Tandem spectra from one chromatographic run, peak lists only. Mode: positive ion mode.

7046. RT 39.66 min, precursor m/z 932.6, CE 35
356.6 88
545.1 34
609.3 13
653.3 24
654.7 18
682.3 14
704.9 33
825.3 24
881.7 100
904.4 20

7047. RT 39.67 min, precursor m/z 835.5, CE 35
548.3 40
554.2 14
682.0 43
696.1 49
697.3 21
752.3 23
753.0 56
794.4 31
803.0 100
803.8 42

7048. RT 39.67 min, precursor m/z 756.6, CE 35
455.0 39
476.3 100
494.3 62
519.0 54
520.3 45
550.4 59
573.6 36
601.6 63
693.2 77
711.9 50

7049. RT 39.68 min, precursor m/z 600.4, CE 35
203.2 14
221.2 100
222.2 51
391.3 22
392.4 31
427.2 16
428.3 19
507.4 14
508.4 27
582.3 53

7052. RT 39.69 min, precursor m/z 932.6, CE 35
401.4 25
406.1 91
517.3 36
653.6 20
654.3 39
721.4 34
777.9 62
810.8 58
837.6 16
850.1 100

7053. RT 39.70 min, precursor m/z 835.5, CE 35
548.1 24
548.7 43
682.2 32
696.3 35
752.8 97
753.7 25
794.2 46
794.9 25
802.9 100
803.5 46

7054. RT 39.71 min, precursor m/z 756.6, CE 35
313.4 17
476.2 100
502.6 44
520.2 23
520.9 20
594.5 15
601.4 89
666.1 21
693.3 51
713.6 20

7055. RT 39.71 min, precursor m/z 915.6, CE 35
335.2 76
447.3 23
470.9 50
473.2 68
489.4 100
735.8 58
765.4 32
879.3 12
883.4 16
897.8 81

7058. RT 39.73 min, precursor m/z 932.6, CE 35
409.2 27
486.2 29
492.2 68
493.1 100
516.8 41
723.4 30
786.1 26
803.3 29
846.7 23
914.4 54

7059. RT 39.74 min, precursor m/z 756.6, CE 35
320.8 22
428.3 23
476.3 77
494.3 47
502.5 86
519.9 58
553.7 31
601.4 27
693.0 100
738.5 24

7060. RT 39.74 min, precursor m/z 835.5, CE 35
548.3 100
567.8 28
696.1 46
697.0 20
738.8 36
752.9 93
791.8 22
794.3 43
802.9 91
817.4 35

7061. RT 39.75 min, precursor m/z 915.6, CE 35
674.0 16
715.2 25
752.4 28
787.5 34
825.3 100
843.6 35

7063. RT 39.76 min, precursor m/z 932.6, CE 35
401.2 42
455.3 42
456.8 46
608.6 47
647.8 48
653.2 62
654.5 76
655.6 100
681.2 57
720.9 96

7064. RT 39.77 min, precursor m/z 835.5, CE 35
548.3 35
682.3 23
696.2 38
739.0 27
752.9 69
794.2 56
803.0 100
803.9 17
817.5 19
821.7 15

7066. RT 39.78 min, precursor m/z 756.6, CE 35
421.4 60
454.8 30
502.5 44
520.3 36
553.4 44
594.4 52
601.5 41
609.3 46
693.5 37
738.3 100

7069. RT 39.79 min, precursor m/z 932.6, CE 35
289.3 16
487.5 28
591.3 10
592.1 30
643.7 100
653.9 32
751.1 59
771.5 12
831.6 10
871.6 24

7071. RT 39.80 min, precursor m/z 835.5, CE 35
548.2 35
554.9 26
696.2 56
697.0 37
752.8 68
753.5 27
794.2 90
802.9 100
803.6 68
817.9 23

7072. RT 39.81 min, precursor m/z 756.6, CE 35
271.1 25
476.4 74
494.1 32
502.2 100
520.3 46
587.2 18
593.4 23
601.6 68
675.1 19
738.5 21

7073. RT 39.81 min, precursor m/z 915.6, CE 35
335.5 22
476.1 14
618.2 61
635.3 94
673.4 25
752.5 53
753.7 63
848.5 81
879.1 56
897.2 100

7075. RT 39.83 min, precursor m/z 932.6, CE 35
415.6 33
553.4 33
608.5 45
653.4 69
683.5 27
695.1 19
756.0 100
770.4 86
875.7 24
904.8 26

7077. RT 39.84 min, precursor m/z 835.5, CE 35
472.6 13
682.3 26
696.3 43
739.0 41
744.3 33
753.1 44
794.4 60
802.9 100
813.9 20
817.4 12

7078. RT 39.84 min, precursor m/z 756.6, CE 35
476.4 100
494.5 22
502.6 20
520.4 27
573.7 23
601.6 25
693.2 51
712.4 33
716.5 21
731.6 38

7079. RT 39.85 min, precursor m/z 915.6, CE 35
431.5 16
471.3 46
505.1 44
576.1 46
579.6 100
589.1 36
852.1 53
856.9 36
868.2 47

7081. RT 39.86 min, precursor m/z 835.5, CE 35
548.1 18
548.8 23
682.6 14
696.2 52
696.8 13
752.9 100
753.6 26
794.3 28
802.9 44
803.6 40

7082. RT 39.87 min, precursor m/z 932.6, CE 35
475.2 83
488.2 36
608.2 71
654.5 31
683.4 53
723.6 39
733.8 41
770.6 63
836.5 100
888.6 50

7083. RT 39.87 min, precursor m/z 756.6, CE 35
502.5 81
520.3 100
545.3 35
566.1 65
573.5 35
601.6 72
629.1 45
643.4 27
693.2 41
724.4 27

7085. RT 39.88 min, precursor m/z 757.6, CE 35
373.3 32
477.5 100
494.2 56
495.3 93
503.4 40
595.4 90
647.5 40
659.3 48
686.4 39
701.5 55

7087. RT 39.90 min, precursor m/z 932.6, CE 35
372.2 23
536.5 100
641.0 12
654.3 19
681.3 12
770.1 96
783.5 26
789.3 95
915.4 43

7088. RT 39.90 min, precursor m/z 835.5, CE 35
548.6 30
553.9 10
696.4 33
752.8 28
753.5 48
794.6 56
802.8 100
809.2 16
821.0 20
821.9 12

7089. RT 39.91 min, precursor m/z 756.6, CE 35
359.1 60
494.5 40
501.9 100
502.6 45
517.1 33
520.2 94
573.5 95
597.8 51
601.4 85
695.7 36

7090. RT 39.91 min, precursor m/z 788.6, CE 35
506.4 41
523.9 47
603.4 29
608.4 100
613.2 27
649.0 52
713.5 76
732.2 35
755.2 82
770.3 38

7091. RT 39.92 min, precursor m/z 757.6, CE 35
495.4 100
503.4 69
507.3 26
521.4 40
592.3 23
635.3 40
693.2 27
725.7 23
729.5 31
739.2 24

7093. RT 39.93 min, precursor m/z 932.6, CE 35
313.4 27
363.2 22
578.3 30
630.4 100
653.7 24
676.1 19
724.6 42
775.1 27
788.2 25
896.1 89

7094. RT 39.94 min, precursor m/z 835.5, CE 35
548.3 47
682.7 51
696.0 64
697.0 46
752.8 69
753.5 53
793.5 60
794.5 96
802.8 100
803.5 51

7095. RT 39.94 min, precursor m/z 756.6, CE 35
359.1 79
396.4 45
476.3 53
502.6 100
594.3 57
609.0 68
624.5 59
711.4 60
738.1 47
740.5 43

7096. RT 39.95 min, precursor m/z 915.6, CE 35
289.3 36
473.1 93
591.3 36
753.2 93
774.8 100
840.0 44
840.6 22
851.9 54
870.6 28
887.0 33

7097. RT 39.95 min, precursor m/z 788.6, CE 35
335.9 34
505.4 91
608.3 100
621.8 77
644.9 58
677.9 42
729.8 37
736.9 46
751.8 34
770.1 94

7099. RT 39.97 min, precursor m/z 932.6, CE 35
318.4 18
510.7 32
519.3 18
576.5 22
597.4 35
653.9 100
760.6 26
770.5 25
904.3 59
915.5 47

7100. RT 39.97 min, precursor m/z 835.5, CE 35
548.2 89
682.7 21
696.1 73
697.0 22
752.8 48
753.6 23
776.8 25
794.1 41
802.7 100
817.4 34

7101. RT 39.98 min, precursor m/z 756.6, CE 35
476.4 40
494.2 100
502.3 52
520.4 22
553.4 56
574.3 29
592.5 38
601.4 64
605.1 32
738.0 25

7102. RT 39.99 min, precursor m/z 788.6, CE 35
495.4 20
506.1 89
522.2 30
524.6 29
603.2 22
608.0 100
609.0 27
756.4 34
770.2 63
770.9 48

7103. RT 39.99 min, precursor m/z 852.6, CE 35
319.0 19
504.2 19
547.9 56
565.3 28
585.9 44
595.4 21
699.4 64
723.1 100
788.3 27
805.8 34

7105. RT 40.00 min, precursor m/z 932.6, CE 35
420.5 63
442.4 47
503.4 61
519.2 65
526.2 72
653.9 98
680.5 65
726.2 40
827.3 100
886.4 43

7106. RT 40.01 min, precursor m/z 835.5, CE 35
548.5 24
682.6 11
696.2 30
697.0 27
738.9 14
753.1 33
794.1 44
794.9 18
802.8 100
803.9 25

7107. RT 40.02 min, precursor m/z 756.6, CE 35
444.2 25
476.2 29
494.5 57
502.2 37
520.3 49
601.4 100
678.8 28
679.5 27
733.9 37
738.3 45

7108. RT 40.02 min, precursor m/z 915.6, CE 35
335.4 52
381.3 42
577.3 65
579.0 67
633.2 65
634.6 100
675.4 100
725.1 68
753.2 86
897.3 48

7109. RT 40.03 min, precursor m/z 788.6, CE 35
311.2 33
505.2 42
506.6 33
522.5 38
603.5 74
608.3 64
621.7 30
626.4 30
757.3 73
770.4 100

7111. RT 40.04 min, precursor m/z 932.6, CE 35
510.3 36
653.5 39
655.5 59
720.4 24
770.4 43
868.3 29
875.5 100
915.2 61

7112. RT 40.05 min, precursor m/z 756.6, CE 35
392.6 19
476.2 60
494.3 49
502.0 93
502.6 76
520.4 100
584.9 46
594.3 17
601.3 50
666.9 41

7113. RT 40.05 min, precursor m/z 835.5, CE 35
542.6 12
548.7 16
696.2 40
697.0 30
753.1 49
794.3 22
803.1 100
804.0 24
812.3 12
817.3 27

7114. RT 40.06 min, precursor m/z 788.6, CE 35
504.5 63
505.3 77
523.2 100
535.4 31
608.3 20
613.7 54
660.3 41
682.0 38
752.8 20
770.2 51

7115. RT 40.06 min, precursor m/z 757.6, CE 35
449.1 40
477.4 35
494.5 38
495.4 70
502.6 69
503.3 24
521.0 100
548.3 25
567.2 23
711.3 24

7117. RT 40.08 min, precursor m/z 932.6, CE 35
363.4 26
654.0 59
697.2 100
716.2 33
724.6 39

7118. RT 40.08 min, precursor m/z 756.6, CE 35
457.3 26
476.3 88
494.3 100
502.3 71
504.8 42
520.5 95
573.2 56
601.5 41
659.7 50
719.3 33

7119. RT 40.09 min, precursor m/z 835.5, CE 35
542.4 21
548.5 83
682.5 40
696.4 76
753.1 24
794.2 29
795.2 21
803.0 100
812.5 20
817.5 32

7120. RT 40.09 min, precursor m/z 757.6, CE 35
443.1 36
476.3 46
477.4 100
495.5 31
502.3 37
520.8 80
545.4 32
602.7 60
606.8 80
739.6 32

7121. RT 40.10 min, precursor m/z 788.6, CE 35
439.3 36
506.3 69
608.2 100
611.6 34
670.6 33
680.5 33
736.3 74
742.6 46
745.3 41
770.2 44

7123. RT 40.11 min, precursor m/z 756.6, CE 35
261.3 14
476.3 23
478.4 12
494.3 11
520.2 15
573.5 21
594.5 13
601.5 100
636.5 19
710.1 13

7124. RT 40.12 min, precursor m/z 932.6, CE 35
317.3 63
324.2 79
334.4 90
584.5 66
595.3 79
600.6 61
614.7 61
650.4 100
692.3 94
845.3 93

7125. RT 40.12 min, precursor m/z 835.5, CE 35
547.9 25
549.9 20
672.6 17
696.4 33
752.8 59
794.6 49
795.3 18
803.0 100
803.9 22
817.6 36

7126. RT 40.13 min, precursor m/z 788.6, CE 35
309.2 41
505.6 100
506.5 32
510.4 56
608.2 80
635.7 22
736.6 32
742.4 39
745.4 44
767.3 53

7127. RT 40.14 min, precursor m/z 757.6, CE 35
334.7 46
413.0 55
495.4 65
502.2 35
503.3 100
573.4 41
595.4 37
602.6 36
684.5 41
739.4 45

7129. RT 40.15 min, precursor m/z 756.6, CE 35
476.3 64
494.4 35
502.3 100
505.3 18
519.9 46
594.6 35
601.4 58
695.8 25
710.5 23
713.1 52

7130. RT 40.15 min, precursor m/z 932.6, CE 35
296.1 18
501.4 24
504.5 57
586.6 49
594.3 23
603.4 20
706.2 39
800.3 30
877.9 31
915.3 100

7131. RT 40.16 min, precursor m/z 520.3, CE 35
184.1 100
345.0 1
502.3 55

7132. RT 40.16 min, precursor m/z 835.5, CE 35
548.5 25
554.0 14
682.8 22
694.2 11
696.5 25
738.8 23
753.1 99
794.9 21
802.8 100
817.4 22

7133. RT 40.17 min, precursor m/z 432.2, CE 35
280.9 1
294.9 2
414.6 20
415.2 100

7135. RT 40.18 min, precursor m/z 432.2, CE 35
295.0 2
397.0 2
415.1 100

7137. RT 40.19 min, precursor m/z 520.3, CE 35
184.1 100
345.1 2
502.3 57

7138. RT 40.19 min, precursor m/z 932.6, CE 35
384.4 14
488.5 29
593.4 16
674.1 16
703.3 18
722.5 13
747.4 97
905.3 34
914.7 100

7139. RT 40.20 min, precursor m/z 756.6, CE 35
328.4 18
417.4 14
494.2 100
502.4 48
520.5 21
538.3 16
601.5 40
737.0 18
738.4 40
739.9 15

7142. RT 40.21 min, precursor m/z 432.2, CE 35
295.1 2
397.1 2
414.4 16
415.1 100

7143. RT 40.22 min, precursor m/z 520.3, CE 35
184.1 100
502.3 59

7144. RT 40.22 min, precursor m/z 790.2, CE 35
244.0 4
266.0 5
308.0 30
375.4 14
376.0 100
509.6 4
641.7 3
743.2 3
771.2 4
772.2 4

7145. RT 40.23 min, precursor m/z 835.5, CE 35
548.2 25
578.3 17
659.0 18
681.9 21
752.8 68
789.8 18
794.5 27
802.9 100
803.7 41
821.9 19

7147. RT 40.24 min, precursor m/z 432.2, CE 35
295.2 2
397.0 2
414.5 24
415.1 100

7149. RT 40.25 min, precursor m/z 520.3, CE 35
184.1 100
502.4 61

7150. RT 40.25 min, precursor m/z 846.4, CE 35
396.3 21
566.3 25
668.4 12
707.0 19
715.7 100
728.6 14
771.9 68
793.4 18
824.3 42
828.3 24

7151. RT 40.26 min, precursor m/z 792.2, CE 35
308.9 3
310.1 38
375.8 5
377.1 13
378.0 100
504.5 4
553.4 5
629.4 5
650.1 3
773.5 8

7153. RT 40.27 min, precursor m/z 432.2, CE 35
281.1 2
295.0 2
397.1 2
414.6 35
415.2 100

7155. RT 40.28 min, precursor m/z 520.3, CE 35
184.2 100
345.1 1
502.4 56

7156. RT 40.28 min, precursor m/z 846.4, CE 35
351.4 24
559.1 91
674.3 18
715.4 73
716.2 29
758.1 65
772.1 100
810.5 25
812.3 23
814.1 28

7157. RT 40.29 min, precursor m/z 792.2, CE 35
267.9 5
282.2 5
310.0 39
375.9 3
376.9 12
377.9 100
469.6 8
650.5 3
705.3 4
773.3 5

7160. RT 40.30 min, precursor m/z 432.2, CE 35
295.2 2
397.3 2
414.4 13
415.1 100

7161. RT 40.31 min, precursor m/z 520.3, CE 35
184.1 100
345.2 2
502.3 59

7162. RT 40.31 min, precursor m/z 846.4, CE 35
349.1 18
701.8 19
715.5 100
741.7 25
749.6 24
771.8 30
810.3 54
812.9 16
814.4 21
828.6 46

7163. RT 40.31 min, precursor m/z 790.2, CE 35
235.0 4
308.1 61
375.4 16
376.0 100
476.4 5
502.7 6
594.7 4
649.6 9
729.7 3
772.0 5

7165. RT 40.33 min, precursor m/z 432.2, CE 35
281.1 1
295.1 2
397.2 1
415.0 100

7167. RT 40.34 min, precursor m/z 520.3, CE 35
184.1 100
345.1 2
502.3 60

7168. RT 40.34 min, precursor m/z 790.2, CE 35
308.1 32
375.9 100
473.3 3
504.3 5
506.0 4
553.3 5
659.9 3
766.7 6
771.3 3
772.4 4

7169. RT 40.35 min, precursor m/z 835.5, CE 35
473.4 15
548.1 72
548.8 17
696.2 98
738.8 28
752.8 100
794.4 20
802.8 94
803.6 62
817.5 49

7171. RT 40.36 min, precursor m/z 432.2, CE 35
295.1 1
397.3 1
415.0 100

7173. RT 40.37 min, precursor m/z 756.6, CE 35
474.7 16
476.6 29
494.2 63
502.3 100
592.6 13
601.3 54
615.7 13
676.4 26
710.1 22
724.8 11

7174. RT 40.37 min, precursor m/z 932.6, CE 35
560.2 29
591.5 31
651.1 100
662.5 38
688.4 61
722.8 35
757.2 64
771.6 40
886.0 43
896.3 97

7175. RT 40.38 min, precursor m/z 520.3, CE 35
184.1 100
345.1 5
502.3 58

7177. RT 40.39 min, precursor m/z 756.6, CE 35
476.4 100
494.4 57
501.7 53
502.3 38
520.2 41
521.0 17
545.5 17
601.5 18
665.7 18
738.1 41

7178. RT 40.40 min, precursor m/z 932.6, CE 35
273.4 41
291.1 26
355.3 66
654.2 79
655.2 37
683.6 100
769.3 12
881.5 58
886.1 51
914.3 34

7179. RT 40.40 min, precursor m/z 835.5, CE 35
548.0 12
548.8 18
682.7 18
696.4 26
739.0 24
752.7 24
753.4 47
785.8 17
794.3 16
802.9 100

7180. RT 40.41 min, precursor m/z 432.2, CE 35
266.8 4
295.2 4
300.3 2
342.6 3
383.2 2
386.3 5
387.3 3
414.4 12
415.2 100
423.2 13

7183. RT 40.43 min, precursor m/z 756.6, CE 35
398.2 27
472.2 20
476.3 100
493.9 27
502.2 31
520.4 47
594.1 14
601.5 60
622.3 16
701.3 22

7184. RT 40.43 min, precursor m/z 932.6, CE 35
313.4 16
505.3 43
517.9 50
533.7 100
654.1 59
682.1 22
870.0 96

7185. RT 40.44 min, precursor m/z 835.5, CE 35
548.3 25
682.8 28
696.3 34
752.8 59
753.4 36
794.4 48
802.9 100
803.8 42
817.3 18
826.0 17

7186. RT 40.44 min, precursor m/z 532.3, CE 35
243.3 8
261.2 17
279.2 3
335.3 12
352.6 6
353.3 95
497.3 100
504.2 3
514.3 11
515.3 8

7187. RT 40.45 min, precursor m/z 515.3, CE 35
206.1 24
376.8 26
405.0 16
443.2 34
459.2 25
469.2 25
479.5 47
497.3 100
498.3 18
504.2 19

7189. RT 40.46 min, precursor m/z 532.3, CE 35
177.3 5
243.4 9
261.2 16
335.3 21
353.2 100
479.3 7
493.0 4
497.2 98
514.2 12
515.0 13

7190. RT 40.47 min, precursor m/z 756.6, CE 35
475.5 22
476.2 26
502.4 100
520.5 30
577.3 18
601.3 20
616.4 21
658.3 16
674.2 12
710.5 45

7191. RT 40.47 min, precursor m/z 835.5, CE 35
548.6 21
553.6 31
682.2 49
696.7 31
752.9 74
794.3 24
795.3 22
803.0 100
804.2 23
818.2 21

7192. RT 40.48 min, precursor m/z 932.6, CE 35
393.4 21
439.4 45
559.4 45
654.4 51
680.4 30
801.9 100
819.6 56
835.6 31
883.6 41
904.5 47

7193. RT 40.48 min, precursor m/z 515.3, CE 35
349.8 28
350.5 51
353.3 40
387.3 38
395.1 26
419.3 21
449.6 20
479.4 25
496.8 25
497.5 100

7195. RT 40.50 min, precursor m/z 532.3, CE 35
243.5 5
261.3 13
335.3 28
353.2 100
419.2 5
427.1 5
497.1 100
513.9 6
514.6 13
515.4 6

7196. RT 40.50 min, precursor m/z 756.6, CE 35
451.1 29
476.4 100
494.4 54
502.4 59
520.6 39
545.0 20
573.6 56
602.6 29
647.9 70
659.2 36

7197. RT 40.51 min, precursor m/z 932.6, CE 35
413.6 19
419.1 27
581.2 13
582.1 11
653.4 68
827.7 28
869.3 10
874.7 100
880.2 99
914.1 30

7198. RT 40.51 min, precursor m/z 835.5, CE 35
548.1 39
682.2 39
696.3 100
738.8 23
752.7 73
753.5 33
793.8 55
794.5 76
803.1 41
804.1 22

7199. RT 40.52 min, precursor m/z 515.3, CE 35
243.3 45
302.7 67
395.4 28
396.6 41
443.5 50
469.3 29
497.3 100
504.5 48
506.2 34
506.9 34

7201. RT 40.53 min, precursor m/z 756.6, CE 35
442.5 38
475.3 50
476.3 100
494.5 79
502.4 56
520.4 98
544.1 22
601.6 96
630.3 50
720.1 34

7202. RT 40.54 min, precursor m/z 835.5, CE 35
548.2 40
682.9 30
696.3 58
744.8 39
753.0 100
761.2 23
794.2 48
795.0 64
802.9 84
817.4 46

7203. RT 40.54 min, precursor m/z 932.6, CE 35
487.4 50
623.2 96
655.4 48
769.5 100
816.2 47
847.9 87
856.0 42
875.1 53
904.6 70
914.5 66

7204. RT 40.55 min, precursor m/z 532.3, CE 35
189.1 3
243.2 6
261.2 13
335.2 24
353.2 80
479.3 6
496.6 14
497.3 100
513.9 12
514.7 10

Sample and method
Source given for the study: Spinacia oleracea
MS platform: LTQ-FT (Thermo Fisher Scientific)
Run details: organism: Spinacia oleracea; cultivar: Nihon; tissue: leaf
Data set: Comparison of leaf metabolites among spinach varieties
